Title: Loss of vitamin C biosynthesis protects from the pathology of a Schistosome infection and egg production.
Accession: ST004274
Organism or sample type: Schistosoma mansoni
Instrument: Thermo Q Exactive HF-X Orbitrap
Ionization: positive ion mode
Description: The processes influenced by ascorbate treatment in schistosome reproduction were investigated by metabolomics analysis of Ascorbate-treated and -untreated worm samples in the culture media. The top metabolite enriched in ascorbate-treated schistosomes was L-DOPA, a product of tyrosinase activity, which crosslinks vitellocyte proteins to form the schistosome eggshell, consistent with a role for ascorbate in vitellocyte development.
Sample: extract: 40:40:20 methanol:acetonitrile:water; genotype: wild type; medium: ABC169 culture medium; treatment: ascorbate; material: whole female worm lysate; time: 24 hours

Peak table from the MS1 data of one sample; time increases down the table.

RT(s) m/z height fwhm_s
516 319.160 4.0e5 9
516 715.205 2.7e5 7
516 156.040 1.9e5 9
516 105.042 1.7e5 16
516 319.124 1.4e5 8
516 388.635 1.1e5 5
516 362.202 1.0e5 8
516 262.158 6.6e4 15
516 87.092 6.2e4 15
517 219.026 1.9e6 7
517 383.115 1.5e6 7
517 277.139 5.0e5 6
517 260.052 4.8e5 7
517 738.243 3.8e5 16
517 347.228 3.0e5 10
517 251.054 2.3e5 17
517 391.100 2.2e5 6
517 310.112 2.1e5 9
517 292.102 2.1e5 7
517 245.076 2.0e5 14
517 263.060 2.0e5 11
517 257.074 1.9e5 10
517 198.097 1.9e5 11
517 407.074 1.6e5 5
517 263.154 1.3e5 11
517 366.186 1.2e5 8
517 320.064 1.2e5 8
517 418.203 1.2e5 9
517 1047.298 1.0e5 19
517 213.094 7.8e4 15
517 77.820 7.5e4 17
517 77.865 6.7e4 14
519 304.161 1.7e6 15
519 145.049 6.6e5 18
519 1031.325 6.0e5 21
519 191.066 4.0e5 8
519 252.048 2.5e5 14
519 252.072 1.9e5 19
519 341.106 1.7e5 7
519 804.310 1.6e5 11
519 357.079 1.6e5 10
519 361.182 1.6e5 9
519 175.118 1.2e5 15
519 129.102 1.1e5 32
519 1026.368 1.0e5 6
519 585.115 9.7e4 16
519 239.069 9.6e4 7
519 473.226 8.6e4 7
519 391.192 7.5e4 8
519 114.073 6.9e4 13
519 377.176 6.7e4 9
519 194.081 6.5e4 8
520 235.092 1.6e6 10
520 84.081 8.3e5 14
520 292.113 6.8e5 8
520 209.058 1.9e5 18
520 803.938 1.9e5 9
520 277.061 1.6e5 17
520 99.044 1.5e5 13
520 951.041 1.3e5 15
520 314.095 1.2e5 9
520 376.181 1.2e5 13
520 190.107 8.5e4 10
520 729.364 6.9e4 14
521 384.114 7.4e5 11
521 127.039 7.4e5 24
521 284.084 4.4e5 10
521 79.990 2.8e5 17
521 314.074 2.8e5 8
521 298.100 2.6e5 9
521 156.080 2.4e5 15
521 219.133 2.0e5 13
521 88.021 2.0e5 21
521 156.113 1.9e5 17
521 241.081 1.6e5 7
521 115.086 1.2e5 7
521 346.182 1.1e5 10
521 348.187 1.1e5 17
521 333.176 1.0e5 16
521 110.093 6.2e4 7
522 325.112 7.1e5 22
522 300.058 4.5e5 8
522 109.028 4.2e5 22
522 318.176 3.6e5 13
522 81.033 2.7e5 27
522 349.102 2.5e5 9
522 247.140 2.1e5 9
522 252.049 2.0e5 13
522 212.089 1.6e5 13
522 187.107 1.5e5 14
522 390.197 1.5e5 7
522 405.198 1.4e5 23
522 504.191 1.3e5 30
522 273.590 1.1e5 11
522 590.424 1.0e5 93
522 202.180 9.7e4 22
522 213.159 8.0e4 17
522 245.056 6.9e4 10
523 338.613 7.1e5 9
523 487.164 2.9e5 27
523 93.045 2.2e5 25
523 81.045 2.1e5 26
523 173.020 1.8e5 8
523 225.411 1.7e5 9
523 715.166 1.3e5 6
523 156.041 1.3e5 7
523 503.130 1.1e5 10
523 152.070 7.2e4 37
523 542.066 6.6e4 9
524 223.074 5.7e5 16
524 158.081 1.5e5 8
524 398.127 8.9e4 7
525 242.076 9.8e5 8
525 804.058 2.5e5 16
525 118.088 2.1e5 9
525 187.071 1.9e5 7
525 172.116 1.0e5 29
525 213.123 8.8e4 36
525 111.091 8.7e4 11
525 245.112 6.3e4 9
527 284.052 1.2e5 8
527 158.153 7.1e4 14
527 573.249 6.9e4 11
528 582.058 4.7e5 15
528 289.161 4.7e5 8
528 357.054 1.5e5 14
528 598.033 1.4e5 13
528 320.020 1.4e5 18
528 398.152 1.2e5 22
528 159.076 8.2e4 10
528 105.110 7.9e4 22
528 72.044 7.3e4 7
528 198.087 5.5e4 11
529 122.071 1.4e6 24
529 366.621 1.7e5 7
529 212.037 1.4e5 11
529 729.612 9.9e4 11
529 173.092 8.8e4 22
529 175.082 7.9e4 8
529 212.084 7.1e4 9
530 335.073 1.5e6 9
530 456.161 5.8e5 14
530 376.170 2.3e5 9
530 888.442 1.2e5 10
530 604.039 9.6e4 8
530 140.002 7.6e4 40
530 133.060 7.0e4 26
530 322.015 5.0e4 8
530 189.073 4.8e4 8
531 144.047 3.4e5 48
531 341.217 9.1e4 16
531 87.092 7.6e4 15
531 122.106 6.2e4 21
532 248.087 4.0e5 14
532 221.076 2.7e5 11
532 156.080 1.5e5 14
532 278.097 1.2e5 9
532 225.413 1.2e5 5
532 686.259 1.0e5 21
532 194.154 7.6e4 7
532 360.149 7.5e4 21
533 689.209 9.9e5 24
533 324.058 7.6e5 9
533 112.050 5.4e5 13
533 217.081 3.2e5 9
533 347.024 2.0e5 9
533 357.007 8.1e4 6
533 194.081 7.5e4 16
533 105.070 4.7e4 8
535 325.042 7.7e5 10
535 447.066 4.5e5 11
535 266.114 2.3e5 61
535 346.040 1.7e5 8
535 415.136 1.6e5 23
535 355.010 1.1e5 10
535 236.095 9.4e4 6
535 305.108 8.6e4 18
535 129.102 6.5e4 17
535 212.115 5.3e4 10
536 331.053 1.9e5 16
536 284.084 6.9e4 6
537 262.103 1.4e6 24
537 810.598 2.6e5 31
537 212.088 2.4e5 13
537 376.145 1.9e5 21
537 834.597 1.1e5 30
537 333.168 1.0e5 24
537 157.097 8.3e4 10
537 145.097 7.7e4 32
537 167.048 7.6e4 11
537 156.041 7.3e4 14
537 239.148 6.5e4 13
537 123.074 6.4e4 14
537 442.964 5.5e4 11
538 96.044 3.2e5 22
538 126.055 3.1e5 49
538 244.092 1.7e5 13
538 347.166 1.6e5 15
538 98.060 1.5e5 14
538 508.169 1.4e5 16
